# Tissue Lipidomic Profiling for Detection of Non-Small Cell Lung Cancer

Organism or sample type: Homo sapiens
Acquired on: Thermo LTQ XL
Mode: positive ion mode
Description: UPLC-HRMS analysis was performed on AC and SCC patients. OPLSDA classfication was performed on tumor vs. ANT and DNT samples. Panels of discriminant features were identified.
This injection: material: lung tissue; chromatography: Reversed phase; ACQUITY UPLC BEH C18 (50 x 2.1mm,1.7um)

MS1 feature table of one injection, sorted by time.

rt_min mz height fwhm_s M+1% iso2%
13.31 848.6364 9.4e6 6 53 -
13.31 748.5848 4.5e6 6 41 -
13.31 875.7205 1.0e6 6 54 -
13.31 831.6971 1.0e6 9 - -
13.31 718.5742 9.8e5 5 - -
13.33 782.6052 8.4e6 6 44 18
13.33 698.6078 7.6e6 6 45 13
13.33 103.1122 5.6e6 150 - -
13.33 744.5899 3.7e6 8 54 -
13.33 794.6058 2.4e6 5 - -
13.33 703.5627 2.3e6 7 73 -
13.33 663.5705 1.3e6 6 - -
13.33 167.0127 1.3e6 42 - -
13.33 659.5953 9.4e5 7 - -
13.35 369.3515 7.8e6 15 29 -
13.35 593.5978 5.5e6 6 32 -
13.35 822.6218 4.0e6 5 51 -
13.35 264.2684 1.9e6 9 - -
13.35 633.5794 1.7e6 7 54 -
13.35 796.5814 9.6e5 7 73 -
13.35 926.7431 7.2e5 6 73 -
13.37 604.6023 1.1e7 6 45 14
13.37 849.7074 6.5e6 7 65 14
13.37 853.6533 2.5e6 6 - -
13.37 770.6083 1.4e6 9 44 -
13.37 204.1730 9.8e5 6 - -
13.39 1122.7864 6.5e6 6 84 25
13.39 1057.2752 4.2e6 7 85 49
13.39 1056.2758 3.4e6 10 - -
13.39 203.9221 2.2e6 7 - -
13.39 928.7139 1.6e6 6 - -
13.39 727.5642 8.1e5 22 - -
13.41 1154.8132 3.8e6 5 53 -
13.41 820.6053 3.5e6 6 53 -
13.41 858.6359 3.5e6 5 45 -
13.41 687.6276 2.8e6 6 44 -
13.41 695.5577 2.7e6 6 - -
13.41 673.5759 2.6e6 6 62 -
13.41 894.6189 1.5e6 5 - -
13.41 928.7585 1.1e6 14 72 -
